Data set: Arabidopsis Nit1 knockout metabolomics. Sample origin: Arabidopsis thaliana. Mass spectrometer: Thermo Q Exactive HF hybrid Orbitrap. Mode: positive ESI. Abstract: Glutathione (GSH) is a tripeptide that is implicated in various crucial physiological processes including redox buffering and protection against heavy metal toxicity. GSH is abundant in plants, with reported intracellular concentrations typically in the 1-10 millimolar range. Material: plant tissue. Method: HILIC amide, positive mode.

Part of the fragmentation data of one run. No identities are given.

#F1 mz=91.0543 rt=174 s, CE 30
65.0388 | 13
91.0543 | 100

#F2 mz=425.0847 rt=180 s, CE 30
354.2512 | 8
425.0848 | 100

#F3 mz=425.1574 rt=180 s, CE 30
184.0734 | 2
213.9965 | 2
214.0219 | 1
425.1564 | 100

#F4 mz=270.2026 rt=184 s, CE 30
104.1069 | 100

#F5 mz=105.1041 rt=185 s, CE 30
58.0655 | 5
59.0688 | 8
60.0811 | 71
61.0844 | 100

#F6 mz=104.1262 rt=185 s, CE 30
58.0654 | 10
59.0732 | 3
60.0811 | 100

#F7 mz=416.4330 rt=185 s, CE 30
73.8548 | 98
90.1176 | 100
103.3887 | 83
142.4156 | 85

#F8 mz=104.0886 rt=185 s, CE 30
58.0654 | 10
60.0811 | 100

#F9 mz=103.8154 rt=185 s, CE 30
58.0654 | 8
60.0810 | 100

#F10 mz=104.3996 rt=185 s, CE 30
58.0654 | 9
60.0811 | 100

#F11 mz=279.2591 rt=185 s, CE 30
104.1070 | 97
113.1635 | 100

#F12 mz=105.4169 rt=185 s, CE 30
58.0655 | 7
59.0688 | 7
60.0811 | 72
61.0844 | 100

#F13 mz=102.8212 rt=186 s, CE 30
55.3756 | 100
60.9820 | 98

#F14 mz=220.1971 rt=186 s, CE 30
65.0494 | 69
90.0553 | 94
141.0013 | 100
180.8487 | 66

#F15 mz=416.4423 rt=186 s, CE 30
61.8982 | 97
62.9341 | 79
63.7002 | 83
65.2480 | 95
68.3830 | 100
123.9012 | 99
169.2365 | 98

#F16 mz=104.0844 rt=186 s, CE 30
58.0655 | 10
59.0731 | 3
60.0811 | 100

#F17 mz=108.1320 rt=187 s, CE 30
58.0654 | 2
60.0811 | 11
61.0873 | 8
108.1322 | 100

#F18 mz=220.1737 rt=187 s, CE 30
90.0552 | 39
95.0494 | 22
145.0158 | 23
166.9456 | 21
220.1702 | 100

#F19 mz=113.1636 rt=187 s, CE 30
66.1156 | 1
69.1375 | 25
113.1635 | 100

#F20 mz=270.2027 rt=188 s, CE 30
104.1071 | 100

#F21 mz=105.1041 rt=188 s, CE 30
58.0655 | 5
59.0688 | 6
60.0811 | 64
61.0844 | 100

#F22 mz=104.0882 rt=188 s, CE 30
58.0655 | 8
60.0811 | 100

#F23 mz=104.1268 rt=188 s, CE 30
58.0655 | 8
60.0811 | 100

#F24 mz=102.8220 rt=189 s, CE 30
55.0546 | 6
61.0109 | 100

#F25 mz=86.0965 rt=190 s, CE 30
69.0700 | 7
86.0965 | 100

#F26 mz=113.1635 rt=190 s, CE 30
57.0702 | 45
67.0545 | 100
71.0491 | 43
85.0650 | 50
92.0072 | 25
95.0495 | 93
102.9864 | 31

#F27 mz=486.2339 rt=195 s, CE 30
83.0856 | 11
100.1121 | 100

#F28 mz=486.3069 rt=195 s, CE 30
83.0856 | 9
100.1122 | 100

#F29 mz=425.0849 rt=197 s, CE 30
184.0736 | 19
192.9501 | 3
217.7855 | 5
217.8059 | 6
425.0841 | 100

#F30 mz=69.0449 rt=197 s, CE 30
69.0448 | 100

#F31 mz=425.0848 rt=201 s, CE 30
156.8972 | 3
184.0732 | 7
263.0334 | 6
298.8276 | 3
425.0840 | 100

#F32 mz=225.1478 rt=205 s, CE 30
91.0543 | 4
119.0493 | 17
147.0441 | 21
175.0391 | 63
192.0418 | 12
207.0653 | 100

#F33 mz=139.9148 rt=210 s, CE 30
94.0652 | 100
122.0433 | 99
125.0230 | 92

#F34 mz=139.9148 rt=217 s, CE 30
73.9875 | 54
94.0653 | 91
112.0756 | 100
122.0498 | 66
122.0591 | 72
125.0239 | 94

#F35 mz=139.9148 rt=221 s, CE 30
65.5692 | 89
73.4409 | 85
136.8183 | 100

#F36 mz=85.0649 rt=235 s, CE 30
67.8934 | 1
85.0649 | 100

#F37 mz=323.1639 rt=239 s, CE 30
84.0809 | 100
164.0741 | 71
323.1637 | 61

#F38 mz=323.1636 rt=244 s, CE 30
84.0808 | 100
164.0739 | 59
323.1636 | 54

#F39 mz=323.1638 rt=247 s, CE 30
84.0809 | 100
164.0741 | 64
323.1636 | 52

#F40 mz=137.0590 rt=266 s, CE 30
95.0433 | 44
120.0392 | 100

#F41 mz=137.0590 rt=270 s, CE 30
95.0433 | 46
120.0394 | 100

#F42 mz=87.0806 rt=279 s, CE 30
57.0703 | 11
69.0701 | 100
70.0656 | 10
87.0807 | 45

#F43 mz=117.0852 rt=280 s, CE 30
71.0493 | 1
75.0632 | 2
89.0902 | 10
107.1005 | 1
117.0851 | 100

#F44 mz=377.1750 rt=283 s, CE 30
117.0852 | 100

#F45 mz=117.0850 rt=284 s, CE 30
66.0671 | 1
75.0631 | 1
89.0902 | 8
107.1003 | 1
117.0851 | 100

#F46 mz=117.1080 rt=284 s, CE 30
75.0632 | 14
89.0902 | 100
107.1007 | 11

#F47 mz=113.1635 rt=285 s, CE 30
67.0549 | 22
70.0287 | 100
70.9703 | 17
96.0081 | 30

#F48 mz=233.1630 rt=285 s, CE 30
117.0851 | 100

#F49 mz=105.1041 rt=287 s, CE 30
58.0656 | 5
59.0688 | 7
60.0811 | 66
61.0844 | 100

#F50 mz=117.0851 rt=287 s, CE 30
75.0636 | 1
89.0903 | 10
117.0851 | 100

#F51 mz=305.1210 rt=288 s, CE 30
143.0681 | 2
305.1208 | 100
